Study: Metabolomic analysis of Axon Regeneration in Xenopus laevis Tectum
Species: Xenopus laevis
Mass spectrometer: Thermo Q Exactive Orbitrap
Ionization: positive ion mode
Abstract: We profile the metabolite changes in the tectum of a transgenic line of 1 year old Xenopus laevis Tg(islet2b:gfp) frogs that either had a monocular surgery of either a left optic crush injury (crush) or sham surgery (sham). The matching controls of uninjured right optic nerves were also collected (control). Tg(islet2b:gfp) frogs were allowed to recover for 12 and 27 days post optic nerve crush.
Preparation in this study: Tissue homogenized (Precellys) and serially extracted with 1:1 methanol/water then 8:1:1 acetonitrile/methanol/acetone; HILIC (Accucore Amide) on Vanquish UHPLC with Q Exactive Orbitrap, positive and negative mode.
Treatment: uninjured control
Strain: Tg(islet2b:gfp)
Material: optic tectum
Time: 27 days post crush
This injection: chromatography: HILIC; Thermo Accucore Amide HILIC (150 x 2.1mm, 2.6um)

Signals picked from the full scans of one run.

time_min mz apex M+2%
13.69 141.1383 1.3e5 -
13.69 349.1823 1.2e5 -
13.69 182.1899 1.2e5 -
13.69 114.1277 1.1e5 -
13.69 106.0458 1.1e5 -
13.69 95.0607 1.1e5 -
13.69 449.2860 1.0e5 -
13.69 537.3381 1.0e5 -
13.69 123.0790 8.7e4 -
13.69 581.3643 8.7e4 -
13.69 81.0452 8.6e4 -
13.73 102.0915 7.3e5 -
13.73 86.0968 5.3e5 -
13.76 74.0969 6.1e5 -
13.80 74.0969 4.6e5 -
13.83 113.1073 1.3e6 -
13.83 86.0967 1.2e6 -
13.83 298.3093 1.0e6 2
13.83 88.1124 7.6e5 -
13.83 332.3298 7.2e5 2
13.83 282.3145 6.4e5 5
13.83 83.0607 6.1e5 -
13.83 304.2987 5.6e5 1
13.83 273.1662 5.4e5 -
13.83 279.0923 4.3e5 -
13.83 111.0917 4.1e5 -
13.83 352.1811 4.1e5 -
13.83 300.3249 4.0e5 -
13.83 105.1104 3.9e5 -
13.83 256.2989 3.9e5 -
13.83 167.1537 3.6e5 6
13.83 79.9901 3.5e5 -
13.83 217.1039 3.0e5 -
13.83 337.1449 2.6e5 -
13.83 296.2937 2.4e5 -
13.83 324.1499 2.1e5 -
13.83 146.1171 2.1e5 -
13.83 125.1071 2.1e5 -
13.83 313.1973 2.1e5 -
13.83 215.1247 2.0e5 -
13.83 118.1225 1.8e5 -
13.83 353.1440 1.8e5 -
13.83 261.1298 1.8e5 -
13.83 202.1794 1.8e5 -
13.83 360.3610 1.7e5 -
13.83 263.0879 1.6e5 -
13.83 312.2885 1.5e5 -
13.83 255.1556 1.3e5 -
13.83 100.1122 1.3e5 -
13.83 305.1559 1.3e5 -
13.83 97.0762 1.3e5 -
13.83 139.1225 1.3e5 -
13.83 346.3091 1.3e5 -
13.83 203.1748 1.3e5 -
13.83 196.2053 1.2e5 -
13.83 130.1587 1.2e5 -
13.83 153.1381 1.1e5 -
13.83 277.1129 9.8e4 -
13.83 280.2989 9.7e4 -
13.83 95.0606 9.2e4 -
13.83 318.2780 9.1e4 27
13.83 87.0920 9.1e4 -
13.83 126.1275 9.0e4 -
13.83 493.3116 8.9e4 -
13.83 132.1016 8.8e4 -
13.83 158.1535 8.6e4 -
13.83 141.1382 8.4e4 -
13.85 74.0969 1.3e6 -
13.99 146.1172 1.2e6 -
13.99 217.1041 1.2e6 -
13.99 296.2939 1.1e6 4
13.99 125.1072 9.3e5 -
13.99 100.1123 8.7e5 -
13.99 97.0763 8.6e5 -
13.99 353.1442 8.6e5 -
13.99 263.0881 8.5e5 -
13.99 324.1502 7.7e5 -
13.99 132.1017 6.7e5 8
13.99 130.1588 6.3e5 -
13.99 95.0607 6.3e5 -
13.99 261.1301 6.2e5 -
13.99 139.1227 5.5e5 -
13.99 196.2055 5.4e5 -
13.99 305.1561 5.2e5 -
13.99 153.1383 4.9e5 -
13.99 126.1276 4.8e5 -
13.99 87.1002 4.7e5 -
13.99 116.1070 4.4e5 -
13.99 318.2913 4.2e5 40
13.99 270.2783 4.1e5 -
13.99 280.2990 3.9e5 -
13.99 141.1383 3.7e5 -
13.99 493.3122 3.5e5 -
13.99 277.1132 3.5e5 -
13.99 330.3145 3.4e5 -
13.99 89.1158 3.3e5 -
13.99 193.1331 3.2e5 -
13.99 182.1899 3.2e5 -
13.99 302.2833 2.8e5 -
13.99 349.1822 2.7e5 -
13.99 254.2835 2.7e5 -
13.99 641.3643 2.6e5 -
13.99 94.0654 2.4e5 -
13.99 348.3250 2.4e5 -
13.99 371.0911 2.3e5 -
13.99 127.1228 2.3e5 -
13.99 365.1561 2.2e5 -
13.99 279.0831 2.2e5 -
13.99 186.1848 2.2e5 -
13.99 294.2783 2.1e5 -
13.99 228.2680 2.1e5 -
13.99 449.2859 2.0e5 -
13.99 116.1434 2.0e5 -
13.99 344.2269 2.0e5 -
13.99 393.2083 1.9e5 -
13.99 509.2861 1.8e5 -
13.99 200.2004 1.7e5 -
13.99 122.0963 1.7e5 -
13.99 108.0576 1.7e5 -
13.99 310.2730 1.7e5 -
13.99 242.2471 1.7e5 -
13.99 270.3146 1.6e5 -
13.99 272.2939 1.5e5 -
13.99 336.2734 1.4e5 -
13.99 453.2081 1.4e5 -
13.99 155.1539 1.4e5 -
13.99 90.0917 1.3e5 -
13.99 374.3406 1.3e5 -
13.99 233.2006 1.3e5 -
13.99 85.0765 1.3e5 -
13.99 437.2344 1.2e5 -
13.99 169.1695 1.1e5 -
13.99 150.1274 1.1e5 -
13.99 178.1222 1.1e5 -
13.99 268.2627 1.1e5 -
13.99 130.1224 1.0e5 -
13.99 752.5133 9.5e4 -
13.99 242.2835 8.9e4 -
13.99 142.1588 8.9e4 -
13.99 195.1223 8.7e4 -
13.99 713.4428 8.7e4 -
13.99 160.1328 8.5e4 -
13.99 91.0544 8.5e4 -
13.99 328.2319 8.4e4 -
14.01 360.3613 7.8e5 -
14.01 313.1975 6.9e5 -
14.01 118.1226 6.9e5 -
14.01 337.1453 6.7e5 -
14.01 312.2887 6.3e5 -
14.01 346.3093 5.8e5 -
14.01 202.1796 5.2e5 9
14.01 203.1749 5.0e5 -
14.01 114.1107 4.7e5 -
14.01 318.2782 4.2e5 29
14.01 215.1248 4.1e5 -
14.01 158.1536 3.7e5 -
14.01 119.1179 3.6e5 -
14.01 155.1441 3.6e5 -
14.01 255.1559 3.4e5 -
14.01 114.1277 3.3e5 -
14.01 81.0452 3.2e5 -
14.01 314.3043 3.1e5 -
14.01 331.2080 3.1e5 -
14.01 597.3381 2.9e5 -
14.01 553.3121 2.9e5 -
14.01 123.0790 2.9e5 -
14.01 172.1691 2.6e5 -
14.01 532.3828 2.6e5 -
14.01 620.4350 2.6e5 -
14.01 576.4088 2.5e5 -
14.01 537.3382 2.5e5 -
14.01 240.1798 2.3e5 -
14.01 308.2421 2.2e5 -
14.01 87.0920 2.2e5 -
14.01 144.1380 2.1e5 -
14.01 488.3568 2.0e5 -
14.01 226.9508 2.0e5 -
14.01 108.0809 1.9e5 -
14.01 664.4611 1.9e5 -
14.01 214.2159 1.8e5 -
14.01 409.1821 1.8e5 -
14.01 581.3642 1.8e5 -
14.01 321.1300 1.8e5 -
14.01 685.3903 1.7e5 -
14.01 106.0864 1.7e5 -
14.01 625.3903 1.7e5 -
14.01 296.2422 1.6e5 -
14.01 101.1076 1.6e5 -
14.01 228.2316 1.6e5 -
14.01 368.4240 1.6e5 -
14.01 708.4871 1.4e5 -
14.01 121.0161 1.4e5 -
14.01 405.2599 1.4e5 -
14.01 388.2529 1.4e5 -
14.01 277.1041 1.4e5 -
14.01 212.1486 1.3e5 -
14.01 425.2860 1.3e5 -
14.01 729.4164 1.3e5 -
14.01 117.1022 1.3e5 -
14.01 141.1019 1.3e5 -
14.01 173.0780 1.2e5 -
14.01 233.0779 1.2e5 -
14.01 251.1846 1.2e5 -
14.01 128.1432 1.2e5 -
14.01 268.2110 1.2e5 -
14.01 250.2006 1.2e5 -
14.01 88.0761 1.2e5 -
14.01 271.1507 1.1e5 -
14.01 222.1694 1.1e5 -
14.01 669.4167 1.1e5 -
14.01 326.3771 1.1e5 -
14.01 432.2790 1.0e5 -
14.01 316.3200 1.0e5 -
14.01 226.0115 1.0e5 -
14.01 301.2840 9.9e4 -
14.01 328.3200 9.9e4 -
14.01 389.1764 9.8e4 -
14.01 344.2938 9.5e4 -
14.01 132.0030 8.8e4 -
14.01 193.1808 8.8e4 -
14.01 444.3305 8.6e4 -
14.01 289.1402 8.5e4 -
14.01 495.0891 8.5e4 -
14.01 387.0859 8.4e4 -
14.02 118.0862 3.2e5 -
14.02 205.1905 9.1e4 -
14.02 179.0346 9.0e4 -
14.18 215.1249 8.7e5 -
14.18 83.0608 7.9e5 -
14.18 338.1487 2.6e5 -
14.18 173.0781 2.1e5 -
14.18 425.2860 1.8e5 -
14.18 380.2126 1.0e5 -
14.18 166.1070 9.0e4 -
14.21 83.0608 1.2e6 -
14.21 313.1976 1.2e6 -
14.21 118.1226 1.1e6 -
14.21 261.1301 1.1e6 -
14.21 360.3613 1.1e6 -
14.21 263.0881 1.1e6 -
14.21 353.1443 1.0e6 -
14.21 202.1796 9.8e5 6
14.21 305.1561 9.5e5 -
14.21 130.1588 9.0e5 -
14.21 132.1017 8.7e5 -
14.21 312.2887 8.2e5 -
14.21 139.1227 7.9e5 -
14.21 144.9818 7.5e5 45
14.21 346.3094 7.0e5 -
14.21 255.1559 6.7e5 -
14.21 196.2055 6.6e5 -
14.21 158.1536 6.5e5 -
14.21 203.1750 6.4e5 -
14.21 153.1383 6.3e5 -
14.21 126.1276 6.2e5 -
14.21 270.2784 5.4e5 -
14.21 155.1441 5.4e5 -
14.21 116.1070 5.3e5 -
14.21 277.1133 5.2e5 -
14.21 141.1383 5.1e5 -
14.21 280.2991 5.1e5 -
14.21 331.2081 5.0e5 -
14.21 349.1822 4.9e5 -
14.21 318.2913 4.8e5 -
14.21 493.3122 4.5e5 -
14.21 314.3044 4.5e5 -
14.21 75.1003 4.2e5 -
14.21 182.1899 4.2e5 -
14.21 597.3382 4.1e5 -
14.21 114.1278 3.9e5 -
14.21 119.1179 3.9e5 -
14.21 537.3383 3.8e5 -
14.21 100.1123 3.7e5 -
14.21 302.2833 3.7e5 -
14.21 330.3145 3.6e5 -
14.21 254.2835 3.3e5 -
14.21 365.1562 3.3e5 -
14.21 172.1691 3.3e5 -
14.21 144.1380 3.3e5 -
14.21 449.2860 3.2e5 -
14.21 620.4351 3.2e5 -
14.21 226.9509 3.1e5 -
14.21 127.1228 3.0e5 -
14.21 186.1848 3.0e5 -
14.21 348.3251 2.9e5 -
14.21 279.0832 2.9e5 -
14.21 393.2083 2.7e5 -
14.21 294.2784 2.7e5 -
14.21 122.0964 2.6e5 -
14.21 308.2422 2.6e5 -
14.21 509.2862 2.5e5 -
14.21 371.0912 2.5e5 -
14.21 409.1823 2.5e5 -
14.21 581.3644 2.5e5 -
14.21 321.1301 2.5e5 -
14.21 685.3906 2.5e5 -
14.21 200.2004 2.4e5 -
14.21 228.2680 2.4e5 -
14.21 277.1041 2.4e5 -
14.21 488.3567 2.3e5 -
14.21 116.1434 2.2e5 -
14.21 228.2316 2.2e5 -
14.21 625.3905 2.2e5 -
14.21 242.2471 2.2e5 -
14.21 664.4612 2.1e5 -
14.21 272.2940 2.1e5 -
14.21 169.1695 2.0e5 -
14.21 226.0114 1.9e5 -
14.21 155.1539 1.9e5 -
14.21 270.3147 1.9e5 -
14.21 117.1022 1.8e5 -
14.21 729.4167 1.7e5 -
14.21 233.2006 1.7e5 -
14.21 251.1846 1.7e5 -
14.21 95.0607 1.7e5 -
14.21 405.2599 1.7e5 -
14.21 104.1089 1.6e5 -
14.21 453.2082 1.6e5 -
14.21 328.3200 1.6e5 -
14.21 123.0790 1.6e5 -
14.21 128.1432 1.6e5 -
14.21 271.1508 1.5e5 -
14.21 577.4123 1.5e5 -
14.21 437.2344 1.4e5 -
14.21 242.2835 1.4e5 -
14.21 316.3202 1.4e5 -
14.21 178.1223 1.4e5 -
14.21 104.1056 1.4e5 -
14.21 554.3156 1.4e5 -
14.21 212.1487 1.4e5 -
14.21 479.0943 1.4e5 -
14.21 169.1331 1.3e5 -
14.21 150.1274 1.3e5 -
14.21 301.2842 1.3e5 -
14.21 160.1329 1.3e5 -
14.21 320.2883 1.3e5 -
14.21 136.1118 1.3e5 -
14.21 444.3306 1.3e5 -
14.21 205.0789 1.3e5 -
14.21 108.0809 1.3e5 -
14.21 227.1247 1.3e5 -
14.21 193.1809 1.3e5 -
14.21 183.1488 1.3e5 -
14.21 342.3357 1.3e5 -
14.21 481.2608 1.2e5 -
14.21 319.2815 1.2e5 -
14.21 341.2652 1.1e5 -
14.21 157.1696 1.1e5 -
14.21 94.0654 1.1e5 -
14.21 108.0576 1.1e5 -
14.21 278.0664 1.1e5 -
14.21 587.2731 1.1e5 -
14.21 106.0864 1.1e5 -
14.21 533.3864 1.1e5 -
14.21 158.9637 1.1e5 -
14.21 184.9851 1.1e5 -
14.21 389.2497 1.0e5 -
14.21 285.3273 1.0e5 -
14.21 527.2731 1.0e5 -
14.21 388.3926 1.0e5 -
14.21 294.9381 9.9e4 -
14.21 176.1430 9.9e4 -
14.21 74.0960 9.9e4 -
14.21 174.1485 9.8e4 -
14.21 259.1145 9.8e4 -
14.21 129.1384 9.7e4 -
14.21 497.2343 9.6e4 -
14.21 199.0007 9.6e4 -
14.21 134.0961 9.6e4 -
14.21 133.0758 9.3e4 -
14.21 245.1353 9.2e4 -
14.21 220.2054 9.1e4 -
14.21 303.1407 9.0e4 -
14.21 631.2990 8.9e4 -
14.21 773.4429 8.9e4 -
14.21 215.9828 8.9e4 -
14.21 483.2470 8.9e4 -
14.21 315.1770 8.9e4 -
14.21 355.2808 8.8e4 -
14.21 329.3153 8.7e4 -
14.21 162.1273 8.7e4 -
14.21 165.1383 8.6e4 -
14.21 200.1640 8.6e4 -
14.21 472.3619 8.5e4 -
14.21 362.9253 8.5e4 -
14.21 270.2420 8.4e4 -
14.27 337.1453 9.9e5 -
14.27 79.9901 9.6e5 -
14.27 173.0780 2.0e5 -
14.27 250.2005 1.8e5 -
14.27 389.1765 1.7e5 -
14.27 368.4239 1.7e5 -
14.27 81.0451 1.6e5 -
14.27 669.4164 1.5e5 -
14.27 132.0029 1.5e5 -
14.27 387.0859 1.5e5 -
14.27 342.1007 1.4e5 -
14.27 336.2732 1.4e5 -
14.27 289.1403 1.2e5 -
14.27 121.0161 1.1e5 -
